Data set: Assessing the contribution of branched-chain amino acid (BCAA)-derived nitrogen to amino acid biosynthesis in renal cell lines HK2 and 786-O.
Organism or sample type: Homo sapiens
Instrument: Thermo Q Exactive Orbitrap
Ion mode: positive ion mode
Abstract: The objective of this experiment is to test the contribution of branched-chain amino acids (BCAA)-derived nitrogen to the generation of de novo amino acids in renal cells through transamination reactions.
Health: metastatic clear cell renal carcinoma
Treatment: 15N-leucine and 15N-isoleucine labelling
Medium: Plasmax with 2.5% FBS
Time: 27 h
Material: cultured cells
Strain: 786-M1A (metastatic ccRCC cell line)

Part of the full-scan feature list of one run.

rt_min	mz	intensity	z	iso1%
15.59	326.850	1.1e5	-	-
15.59	212.985	9.7e4	-	-
15.61	141.050	2.0e5	-	-
15.61	176.115	1.5e5	-	-
15.61	139.050	1.5e5	-	-
15.61	167.106	1.2e5	-	-
15.63	222.169	2.2e5	-	-
15.63	227.102	1.5e5	-	-
15.63	280.163	1.4e5	-	-
15.63	85.051	1.3e5	-	-
15.63	715.969	1.2e5	-	-
15.65	264.158	1.1e5	-	-
15.70	252.162	3.7e5	2	28
15.70	618.070	1.7e5	-	-
15.70	621.316	1.4e5	-	-
15.74	174.112	9.6e4	-	-
15.76	170.096	1.2e5	-	-
15.76	706.222	9.2e4	-	-
15.76	716.137	9.1e4	-	-
15.78	139.050	1.3e5	-	-
15.80	618.818	2.0e5	-	-
15.80	223.050	1.2e5	-	-
15.83	189.134	8.0e5	1	8
15.87	139.050	1.6e5	-	-
15.87	125.038	1.3e5	-	-
15.87	327.027	8.5e4	-	-
15.89	304.265	8.6e4	-	-
15.91	622.189	8.4e4	-	-
15.96	164.066	7.5e5	1	6
15.96	90.110	1.7e5	-	-
15.96	392.286	1.2e5	-	-
15.96	706.080	1.0e5	-	-
16.00	98.984	9.7e5	-	-
16.00	332.184	2.8e5	-	-
16.00	260.879	1.7e5	-	-
16.00	711.072	1.3e5	-	-
16.00	212.126	1.2e5	-	-
16.00	156.101	1.0e5	-	-
16.00	326.987	8.9e4	-	-
16.00	711.214	8.6e4	-	-
16.02	328.984	9.0e4	-	-
16.04	180.044	9.8e5	-	-
16.04	147.168	5.6e5	-	-
16.04	619.194	9.2e4	-	-
16.06	198.185	1.2e5	-	-
16.06	621.192	1.2e5	-	-
16.11	129.138	8.2e5	-	-
16.11	618.321	1.4e5	-	-
16.11	155.046	1.4e5	-	-
16.11	618.071	1.2e5	-	-
16.13	217.106	7.6e5	-	-
16.13	90.104	3.3e5	-	-
16.13	112.112	3.0e5	-	-
16.13	190.049	1.6e5	-	-
16.13	289.227	8.9e4	-	-
16.15	215.163	1.2e5	-	-
16.15	618.444	1.0e5	-	-
16.15	617.821	1.0e5	-	-
16.15	247.226	9.6e4	-	-
16.15	166.143	8.7e4	-	-
16.19	95.060	8.5e4	-	-
16.22	171.137	8.6e4	-	-
16.24	618.944	1.9e5	-	-
16.24	80.049	9.2e4	-	-
16.26	219.189	2.5e5	-	-
16.26	710.074	1.1e5	-	-
16.26	129.077	9.3e4	-	-
16.30	344.033	4.1e5	-	-
16.30	164.091	8.6e4	-	-
16.32	149.023	7.8e5	-	-
16.32	619.318	1.3e5	-	-
16.32	280.163	1.2e5	-	-
16.35	183.101	1.0e5	-	-
16.35	715.885	1.0e5	-	-
16.37	202.179	2.0e5	-	-
16.37	711.357	8.9e4	-	-
16.39	212.086	1.4e5	-	-
16.43	236.896	1.1e5	-	-
16.45	123.040	7.4e5	-	-
16.45	157.028	2.7e5	-	-
16.45	304.211	8.9e4	-	-
16.47	619.193	1.2e5	-	-
16.47	261.159	8.6e4	-	-
16.47	621.316	8.6e4	-	-
16.50	118.065	8.9e4	-	-
16.52	618.444	1.2e5	-	-
16.52	618.071	8.6e4	-	-
16.54	236.112	3.6e5	-	-
16.54	621.940	9.1e4	-	-
16.58	139.050	1.5e5	-	-
16.58	709.788	1.0e5	-	-
16.62	182.023	4.9e5	-	-
16.62	181.028	1.3e5	-	-
16.67	332.998	4.1e5	1	12
16.69	212.105	1.6e5	-	-
16.69	710.218	1.1e5	-	-
16.69	327.027	8.9e4	-	-
16.71	140.997	1.5e5	-	-
16.71	165.067	9.7e4	-	-
16.73	132.076	8.1e5	-	-
16.73	711.072	1.3e5	-	-
16.73	104.107	1.1e5	-	-
16.73	132.101	1.1e5	-	-
16.73	621.691	1.0e5	-	-
16.75	306.253	2.2e5	-	-
16.75	617.945	1.3e5	-	-
16.75	707.077	1.1e5	-	-
16.75	109.064	8.8e4	-	-
16.77	710.360	1.5e5	-	-
16.77	151.111	1.2e5	-	-
16.77	706.649	1.1e5	-	-
16.77	622.064	9.6e4	-	-
16.77	191.127	9.0e4	-	-
16.80	116.001	1.4e5	-	-
16.80	707.220	1.4e5	-	-
16.80	176.989	1.0e5	-	-
16.84	611.182	8.6e4	-	-
16.86	136.112	5.4e5	-	-
16.86	177.054	2.7e5	-	-
16.86	237.910	1.1e5	-	-
16.86	180.101	1.0e5	-	-
16.88	88.075	1.0e6	-	-
16.88	102.127	5.0e5	-	-
16.88	174.991	2.7e5	-	-
16.90	234.133	2.7e5	-	-
16.90	254.993	1.3e5	-	-
16.90	212.086	1.3e5	-	-
16.92	172.132	1.3e5	-	-
16.92	218.109	1.1e5	-	-
16.95	332.004	4.0e5	-	-
16.95	235.153	1.0e5	-	-
16.95	139.075	8.6e4	-	-
16.97	372.064	1.5e5	-	-
16.97	188.127	1.1e5	-	-
16.99	711.072	1.5e5	-	-
16.99	618.321	9.8e4	-	-
16.99	707.362	9.2e4	-	-
16.99	617.946	8.4e4	-	-
17.01	119.039	1.1e5	-	-
17.03	127.111	1.1e5	-	-
17.03	254.173	8.7e4	-	-
17.05	223.096	2.0e5	-	-
17.07	112.120	2.3e5	-	-
17.07	140.021	1.7e5	-	-
17.07	121.966	1.1e5	-	-
17.07	137.079	1.1e5	-	-
17.09	346.030	4.4e5	-	-
17.09	617.820	1.0e5	2	108
17.09	304.265	9.1e4	-	-
17.14	79.021	1.1e5	-	-
17.16	252.996	7.9e5	-	-
17.16	706.934	1.2e5	-	-
17.16	166.046	1.1e5	-	-
17.16	212.062	9.6e4	-	-
17.16	707.219	9.0e4	-	-
17.16	304.229	8.9e4	-	-
17.18	332.278	1.5e5	-	-
17.18	619.194	1.2e5	-	-
17.18	143.106	1.1e5	-	-
17.18	710.929	1.1e5	-	-
17.20	374.062	1.6e5	-	-
17.20	164.136	1.6e5	-	-
17.20	232.039	1.5e5	-	-
17.20	325.176	1.1e5	-	-
17.20	212.127	1.0e5	-	-
17.20	335.156	9.8e4	-	-
17.22	136.075	9.0e5	-	-
17.22	98.984	8.7e5	-	-
17.22	147.162	3.5e5	-	-
17.22	143.039	3.5e5	-	-
17.22	141.091	1.6e5	-	-
17.22	130.966	1.0e5	-	-
17.24	250.050	9.5e5	1	8
17.27	253.179	2.7e5	-	-
17.27	310.234	2.3e5	-	-
17.27	316.187	2.2e5	-	-
17.27	348.027	1.5e5	-	-
17.27	327.027	9.0e4	-	-
17.29	187.998	9.8e4	-	-
17.31	96.957	3.3e5	-	-
17.31	122.006	1.2e5	-	-
17.31	228.006	1.1e5	-	-
17.31	179.010	8.5e4	-	-
17.33	203.955	6.1e5	-	-
17.33	137.983	6.1e5	-	-
17.33	177.976	1.5e5	-	-
17.33	208.001	1.1e5	-	-
17.33	120.972	1.0e5	-	-
17.35	162.928	9.7e5	-	-
17.35	215.125	6.9e5	-	-
17.35	166.974	5.2e5	-	-
17.35	256.058	5.2e5	-	-
17.35	152.948	3.8e5	-	-
17.35	186.943	3.4e5	-	-
17.35	296.050	3.0e5	-	-
17.35	173.078	3.0e5	-	-
17.35	253.058	2.7e5	-	-
17.35	350.229	2.5e5	-	-
17.35	352.983	2.1e5	-	-
17.35	204.922	1.7e5	-	-
17.35	257.135	1.4e5	-	-
17.35	213.109	1.1e5	-	-
17.37	136.949	7.0e5	-	-
17.37	164.929	6.9e5	-	-
17.37	348.988	5.9e5	-	-
17.37	142.948	4.7e5	-	-
17.37	186.911	4.0e5	-	-
17.37	140.971	3.6e5	-	-
17.37	226.936	3.3e5	-	-
17.37	418.845	1.2e5	-	-
17.37	147.997	9.9e4	-	-
17.37	241.067	9.5e4	-	-
17.39	226.904	5.5e5	-	-
17.39	292.907	2.7e5	-	-
17.39	229.140	2.0e5	-	-
17.39	332.868	1.5e5	-	-
17.39	243.119	1.4e5	-	-
17.39	206.943	1.1e5	-	-
17.41	374.856	7.7e5	-	-
17.41	414.848	5.5e5	-	-
17.41	201.109	1.9e5	-	-
17.41	348.877	1.9e5	-	-
17.41	440.828	1.8e5	-	-
17.41	128.833	1.6e5	-	-
17.43	128.966	7.3e5	-	-
17.43	546.792	3.4e5	-	-
17.43	252.024	3.3e5	-	-
17.43	239.088	2.7e5	-	-
17.43	352.874	2.2e5	-	-
17.43	168.924	2.0e5	-	-
17.43	359.920	2.0e5	-	-
17.45	185.114	8.4e5	-	-
17.45	553.812	3.9e5	1	49
17.45	480.820	2.4e5	-	-
17.45	359.894	2.2e5	-	-
17.45	497.854	1.9e5	-	-
17.45	168.922	1.9e5	-	-
17.45	274.861	1.9e5	-	-
17.48	128.962	5.2e5	-	-
17.48	234.901	3.8e5	-	-
17.48	318.879	2.7e5	-	-
17.48	248.930	2.5e5	-	-
17.48	235.014	1.9e5	-	-
17.48	334.864	1.9e5	-	-
17.48	358.880	1.6e5	-	-
17.48	234.816	1.6e5	-	-
17.48	686.829	1.2e5	-	-
17.50	674.835	8.8e5	-	-
17.50	209.972	7.0e5	-	-
17.50	350.986	6.4e5	-	-
17.50	707.809	6.1e5	-	-
17.50	171.098	6.0e5	-	-
17.50	242.913	5.7e5	-	-
17.50	656.799	4.3e5	-	-
17.50	302.904	4.3e5	-	-
17.50	705.836	4.1e5	-	-
17.50	541.817	4.0e5	-	-
17.50	603.817	3.6e5	-	-
17.50	266.896	3.5e5	-	-
17.50	528.853	3.3e5	-	-
17.50	550.835	3.3e5	-	-
17.50	442.873	3.2e5	-	-
17.50	561.826	2.9e5	-	-
17.50	250.948	2.7e5	-	-
17.50	667.790	2.7e5	-	-
17.50	349.195	2.6e5	-	-
17.50	749.799	2.3e5	-	-
17.50	687.800	2.2e5	-	-
17.50	210.942	1.2e5	-	-
17.52	643.836	8.8e5	-	-
17.52	102.974	8.3e5	-	-
17.52	696.818	7.5e5	-	-
17.52	698.763	7.4e5	-	-
17.52	581.836	6.6e5	-	-
17.52	727.818	6.0e5	-	-
17.52	612.836	5.9e5	-	-
17.52	665.817	5.4e5	-	-
17.52	663.845	3.9e5	-	-
17.52	623.827	3.9e5	-	-
17.52	559.855	3.7e5	-	-
17.52	104.008	3.3e5	-	-
17.52	747.826	3.2e5	-	-
17.52	686.328	2.9e5	-	-
17.52	316.920	2.6e5	-	-
17.52	236.932	2.5e5	-	-
17.52	675.337	2.4e5	-	-
17.52	717.328	1.2e5	-	-
17.52	519.837	1.1e5	-	-
17.52	356.912	9.4e4	-	-
17.52	312.906	8.7e4	-	-
17.54	685.827	1.2e6	-	-
17.54	742.754	7.4e5	-	-
17.54	601.844	6.6e5	-	-
17.54	186.956	4.5e5	-	-
17.54	317.915	4.3e5	-	-
17.54	227.124	4.2e5	-	-
17.54	539.844	3.7e5	-	-
17.54	605.790	2.9e5	-	-
17.54	251.943	2.6e5	-	-
17.54	357.907	2.5e5	-	-
17.54	718.799	2.5e5	-	-
17.54	644.337	2.1e5	-	-
17.54	504.848	1.8e5	-	-
17.54	633.346	9.3e4	-	-
17.56	128.961	7.1e5	-	-
17.56	274.893	6.1e5	-	-
17.56	105.042	5.6e5	-	-
17.56	634.817	4.2e5	-	-
17.56	590.854	4.2e5	-	-
17.56	273.166	4.0e5	-	-
17.56	292.920	3.7e5	-	-
17.56	234.953	3.4e5	-	-
17.56	142.966	3.1e5	-	-
17.56	180.963	2.7e5	-	-
17.56	454.841	2.7e5	-	-
17.56	234.820	2.6e5	-	-
17.56	274.956	2.3e5	-	-
17.56	586.783	2.2e5	-	-
17.56	168.967	1.9e5	-	-
17.56	127.969	1.1e5	-	-
17.58	234.927	6.2e5	-	-
17.58	98.984	4.6e5	-	-
17.58	662.814	3.1e5	-	-
17.58	213.145	2.8e5	-	-
17.58	209.941	9.7e4	-	-
17.58	147.998	9.4e4	-	-
17.60	128.993	9.6e5	-	-
17.60	157.083	8.5e5	-	-
17.60	128.914	6.1e5	-	-
17.60	682.822	3.2e5	-	-
17.60	234.882	2.5e5	-	-
17.60	488.841	2.3e5	-	-
17.60	620.822	2.3e5	-	-
17.60	340.859	2.2e5	-	-
17.60	342.896	2.0e5	-	-
17.60	274.864	1.8e5	-	-
17.60	104.992	1.8e5	-	-
17.62	128.969	9.6e5	-	-
17.62	714.765	5.5e5	-	-
17.62	128.911	4.0e5	-	-
17.62	651.823	2.3e5	-	-
17.62	234.956	2.0e5	-	-
17.62	735.804	1.9e5	-	-
17.62	235.016	1.7e5	-	-
17.62	714.737	1.6e5	-	-
17.62	504.810	1.5e5	-	-
17.64	608.800	1.1e6	-	-
17.64	732.801	1.1e6	-	-
17.64	692.782	7.5e5	-	-
17.64	436.839	7.2e5	-	-
17.64	608.774	5.3e5	-	-
17.64	228.006	5.1e5	-	-
17.64	736.746	3.9e5	-	-
17.64	693.813	3.8e5	-	-
17.64	673.804	1.9e5	-	-
17.64	650.819	1.8e5	-	-
17.64	211.951	1.7e5	-	-
17.64	640.831	9.5e4	-	-
17.64	672.801	8.5e4	-	-
17.67	710.819	8.9e5	-	-
17.67	630.782	8.0e5	-	-
17.67	128.994	6.9e5	-	-
17.67	128.939	6.9e5	-	-
17.67	652.764	6.7e5	-	-
17.67	674.746	4.8e5	-	-
17.67	452.813	2.5e5	-	-
17.67	420.852	2.4e5	-	-
17.67	122.945	2.2e5	-	-
17.67	730.738	2.2e5	-	-
17.67	609.832	1.6e5	-	-
17.67	458.809	1.5e5	-	-
17.69	330.875	9.9e5	-	-
17.69	546.802	9.6e5	-	-
17.69	626.837	8.2e5	-	-
17.69	458.873	6.2e5	-	-
17.69	374.866	6.2e5	-	-
17.69	144.932	4.6e5	-	-
17.69	646.756	3.9e5	-	-
17.69	642.810	3.6e5	-	-
17.69	748.774	3.4e5	-	-
17.69	544.855	2.9e5	-	-
17.69	708.756	2.8e5	-	-
17.69	270.899	2.7e5	-	-
17.69	226.910	2.6e5	-	-
17.69	624.748	2.4e5	-	-
17.69	690.719	1.8e5	-	-
17.69	464.817	1.7e5	-	-
17.69	213.109	1.5e5	-	-
17.69	138.919	1.2e5	-	-
17.71	664.793	6.8e5	-	-
17.71	518.785	6.1e5	-	-
17.71	584.756	4.9e5	-	-
17.71	374.891	4.8e5	-	-
17.71	540.793	4.4e5	-	-
17.71	324.859	3.6e5	-	-
17.71	624.774	3.2e5	-	-
17.71	494.766	3.0e5	-	-
17.71	668.738	2.7e5	-	-
17.71	414.819	2.3e5	-	-
17.71	582.809	1.6e5	-	-
